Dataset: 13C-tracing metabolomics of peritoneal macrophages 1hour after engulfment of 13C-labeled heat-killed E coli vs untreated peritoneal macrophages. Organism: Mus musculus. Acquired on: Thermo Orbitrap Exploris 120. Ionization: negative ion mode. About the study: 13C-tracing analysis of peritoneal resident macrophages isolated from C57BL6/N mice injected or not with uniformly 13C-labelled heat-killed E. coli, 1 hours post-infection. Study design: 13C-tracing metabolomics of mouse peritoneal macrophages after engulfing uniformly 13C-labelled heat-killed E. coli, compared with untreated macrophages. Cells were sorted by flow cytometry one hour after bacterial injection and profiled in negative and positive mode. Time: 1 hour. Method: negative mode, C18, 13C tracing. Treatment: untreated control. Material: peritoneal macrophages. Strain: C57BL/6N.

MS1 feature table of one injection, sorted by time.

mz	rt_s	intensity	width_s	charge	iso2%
89.024	2	2.0e5	2	-	-
98.025	2	1.6e5	1	-	-
80.917	3	6.0e5	1	-	-
78.919	3	5.8e5	4	-	-
103.040	3	4.7e5	1	-	-
94.981	4	1.1e5	5	-	-
101.024	4	2.4e5	3	-	-
171.103	4	1.5e5	4	-	-
127.001	5	2.7e5	2	-	-
194.906	5	3.1e5	2	-	-
80.917	6	6.3e5	1	-	-
98.025	6	1.5e5	1	-	-
101.024	6	2.3e5	4	-	-
157.123	6	1.7e5	5	-	-
127.001	7	2.7e5	1	-	-
157.123	7	1.7e5	5	-	-
126.905	7	1.6e5	6	-	-
78.919	8	5.9e5	2	-	-
103.040	8	4.6e5	5	-	-
127.001	8	2.7e5	1	-	-
80.917	8	6.3e5	3	-	-
126.965	8	8.2e5	2	-	-
194.906	8	3.1e5	3	-	-
94.981	8	1.1e5	5	-	-
89.024	8	2.1e5	9	-	-
174.992	8	2.1e5	9	-	-
115.040	9	1.3e5	4	-	-
126.965	9	7.9e5	1	-	-
78.919	9	5.9e5	1	-	-
129.056	9	1.7e5	4	-	-
80.917	10	6.2e5	3	-	-
127.001	10	2.8e5	2	-	-
101.024	10	2.5e5	2	-	-
86.025	10	1.0e5	14	-	-
171.103	10	1.4e5	5	-	-
103.040	11	4.7e5	3	-	-
194.906	11	3.1e5	4	-	-
127.001	11	2.9e5	2	-	-
101.024	11	2.3e5	1	-	-
93.021	12	1.2e5	3	-	-
89.024	12	2.0e5	2	-	-
80.917	12	6.3e5	3	-	-
115.051	13	9.0e4	24	-	-
127.001	13	2.8e5	2	-	-
101.024	13	2.3e5	2	-	-
78.919	13	6.0e5	2	-	-
194.906	14	3.4e5	3	-	-
126.965	14	8.3e5	2	-	-
171.103	14	1.5e5	2	-	-
93.021	14	1.3e5	4	-	-
103.040	15	4.4e5	2	-	-
89.024	15	2.0e5	2	-	-
89.024	16	2.1e5	2	1	-
98.025	16	1.7e5	5	-	-
101.024	17	2.2e5	12	-	-
126.965	17	8.3e5	4	-	-
80.917	17	6.2e5	6	-	-
78.919	17	5.7e5	3	-	-
112.986	18	1.1e5	4	-	-
94.981	18	1.2e5	10	-	-
127.001	19	2.9e5	12	-	-
157.123	19	1.7e5	2	-	-
171.103	19	1.5e5	4	-	-
174.992	19	1.7e5	10	-	-
68.014	20	1.4e5	7	-	-
103.040	20	4.3e5	2	-	-
98.025	20	1.7e5	9	-	-
78.919	21	6.0e5	2	-	-
194.906	21	3.3e5	10	-	-
157.123	21	1.7e5	3	-	-
171.103	21	1.4e5	5	-	-
121.030	22	8.3e4	4	-	-
89.024	23	2.0e5	4	-	-
126.965	24	8.3e5	2	-	-
78.919	24	6.0e5	3	-	-
193.963	24	9.3e4	10	-	-
80.917	24	6.2e5	3	-	-
126.965	25	7.9e5	1	-	-
78.919	25	5.9e5	1	-	-
103.040	25	4.1e5	4	-	-
134.895	25	2.8e5	1	-	-
89.024	25	2.0e5	3	-	-
80.917	26	6.1e5	3	-	-
83.025	27	4.7e5	8	-	-
78.919	27	6.0e5	2	-	-
127.001	27	2.9e5	2	-	-
94.981	28	1.2e5	5	-	-
194.906	28	3.1e5	2	-	-
80.917	28	5.9e5	1	-	-
126.965	29	8.1e5	1	-	-
114.934	29	1.0e5	9	-	-
78.919	30	5.9e5	2	-	-
194.906	30	4.9e5	2	-	-
101.024	30	2.3e5	1	-	-
342.998	30	4.7e5	1	-	-
103.040	30	4.2e5	5	-	-
216.854	30	2.6e5	1	-	-
174.992	30	2.3e5	6	-	-
157.123	30	1.8e5	5	-	-
370.056	30	1.7e5	2	-	-
369.983	30	3.2e5	2	-	-
345.003	30	1.1e5	2	-	-
352.997	30	9.4e5	3	1	-
368.985	30	2.7e5	2	-	-
445.968	30	1.9e5	2	-	-
696.011	30	1.4e5	2	-	-
370.980	30	1.2e5	2	-	-
700.022	30	1.1e5	2	-	-
699.023	30	8.2e4	2	-	-
172.998	31	8.9e5	2	2	-
80.917	31	7.1e5	3	-	-
677.041	31	5.6e5	2	-	-
444.971	31	3.6e5	2	-	-
120.032	31	3.2e5	63	-	-
173.996	31	3.0e5	2	-	-
158.939	31	2.2e5	2	-	-
173.009	31	2.1e5	5	-	-
467.552	31	1.7e5	1	-	-
697.010	31	1.6e5	2	1	-
446.966	31	1.3e5	2	-	-
303.035	31	1.1e5	2	-	-
629.135	31	1.0e5	2	1	-
305.045	31	9.2e4	1	-	-
513.021	31	8.9e4	1	1	-
426.998	31	9.6e5	2	1	7
606.075	31	9.5e5	2	1	6
659.068	31	8.2e5	2	1	-
78.919	31	6.6e5	2	-	-
678.039	31	5.9e5	2	1	17
166.008	31	5.8e5	2	2	-
329.532	31	4.7e5	1	-	-
333.023	31	4.3e5	2	1	-
289.996	31	3.4e5	5	-	-
494.049	31	3.2e5	2	2	-
335.048	31	2.6e5	2	1	-
313.053	31	2.5e5	2	1	25
165.010	31	2.2e5	2	-	-
126.905	31	2.1e5	20	-	-
182.997	31	2.0e5	4	-	-
330.028	31	1.8e5	2	-	-
164.510	31	1.7e5	2	-	-
145.038	31	1.6e5	1	-	-
681.051	31	1.5e5	2	-	-
621.121	31	1.4e5	2	-	-
112.986	31	1.3e5	12	-	-
340.021	31	1.2e5	2	-	-
173.497	31	1.1e5	3	-	-
505.041	31	1.0e5	1	-	-
147.019	31	9.1e4	8	-	-
313.065	31	8.6e4	2	-	-
258.016	31	8.5e4	2	-	-
201.088	31	8.4e4	2	-	-
366.986	31	8.2e4	2	-	-
82.258	31	8.1e4	2	-	-
354.061	31	7.3e5	3	1	6
302.534	31	7.0e5	2	-	-
215.067	31	6.9e5	3	1	-
338.989	31	5.9e5	3	1	-
354.994	31	4.5e5	4	1	76
565.048	31	4.0e5	2	1	-
284.033	31	3.2e5	2	1	-
503.036	31	2.6e5	2	2	-
721.069	31	1.8e5	2	1	-
324.051	31	1.7e5	2	-	-
515.023	31	1.5e5	1	-	-
152.986	31	1.2e5	5	-	-
288.998	31	1.1e5	3	-	-
448.979	31	9.8e4	2	-	-
168.006	31	9.4e4	1	-	-
391.009	31	8.5e5	2	1	5
338.067	31	5.3e5	4	-	-
402.995	31	4.3e5	3	-	-
101.024	31	3.4e5	6	-	-
315.042	31	3.2e5	3	1	-
98.025	31	1.8e5	5	-	-
68.014	31	1.8e5	9	-	-
273.966	31	1.3e5	3	-	-
109.041	31	8.1e4	11	-	-
558.064	32	8.6e5	2	1	-
83.025	32	5.9e5	4	-	-
132.030	32	2.4e5	1	-	-
305.069	32	2.1e5	2	-	-
86.025	32	1.2e5	13	-	-
157.087	32	1.2e5	11	-	-
589.060	32	9.2e4	1	-	-
210.029	32	8.6e4	2	-	-
126.965	32	9.5e5	5	-	-
389.051	32	6.2e5	3	1	-
461.082	32	4.7e5	2	1	-
351.997	32	3.5e5	5	-	-
284.911	32	2.3e5	2	-	-
446.975	32	1.4e5	2	-	-
476.084	32	1.3e5	1	-	-
448.989	32	1.3e5	2	-	-
467.960	32	1.2e5	2	-	-
339.070	32	8.1e4	2	-	-
426.022	33	8.0e5	3	1	-
445.978	33	5.9e5	2	-	-
477.076	33	4.1e5	1	1	-
524.985	33	3.7e5	1	-	-
